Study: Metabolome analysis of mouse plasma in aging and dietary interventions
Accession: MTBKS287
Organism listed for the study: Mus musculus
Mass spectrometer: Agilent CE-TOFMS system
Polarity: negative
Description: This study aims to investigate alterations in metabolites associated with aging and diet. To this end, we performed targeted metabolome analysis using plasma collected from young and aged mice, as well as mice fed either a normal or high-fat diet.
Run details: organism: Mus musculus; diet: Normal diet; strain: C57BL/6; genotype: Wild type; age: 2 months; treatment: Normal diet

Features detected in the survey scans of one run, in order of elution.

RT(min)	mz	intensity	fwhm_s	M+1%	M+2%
15.60	121.817	1.5e3	6	-	-
15.61	59.671	1.4e4	5	-	-
15.62	59.959	7.8e3	5	-	-
15.62	60.473	4.5e3	3	-	-
15.62	121.292	2.2e3	5	-	-
15.63	61.399	1.9e3	8	-	-
15.63	118.641	1.9e3	7	-	-
15.63	152.059	1.6e3	510	-	-
15.63	144.991	1.5e3	9	-	-
15.64	60.763	2.9e3	6	-	-
15.65	132.030	2.7e3	10	-	-
15.65	92.370	2.2e3	7	-	-
15.65	61.660	1.7e3	4	-	-
15.68	92.482	1.8e3	5	-	-
15.70	60.459	4.4e3	5	-	-
15.70	60.600	3.7e3	9	-	-
15.70	118.173	2.2e3	5	-	-
15.71	59.979	1.3e4	7	-	-
15.71	60.401	4.7e3	5	-	-
15.72	61.122	2.8e3	5	-	-
15.72	118.211	2.0e3	4	-	-
15.72	75.981	1.8e3	21	-	-
15.72	106.021	1.6e3	7	-	-
15.72	121.791	1.5e3	7	-	-
15.73	61.354	2.3e3	9	-	-
15.73	134.044	2.2e3	13	-	-
15.74	135.028	8.5e3	7	-	-
15.75	137.048	1.8e3	26	-	-
15.76	118.242	2.3e3	8	-	-
15.76	106.025	1.7e3	16	-	-
15.78	77.993	2.8e3	13	-	-
15.78	58.510	2.4e3	7	-	-
15.80	117.055	2.7e3	19	-	-
15.80	121.573	1.7e3	3	-	-
15.81	58.937	4.8e3	5	-	-
15.81	122.042	3.0e3	5	-	-
15.81	123.989	2.1e3	18	-	-
15.81	118.831	1.7e3	6	-	-
15.83	121.137	2.9e3	5	-	-
15.83	118.927	2.0e3	8	-	-
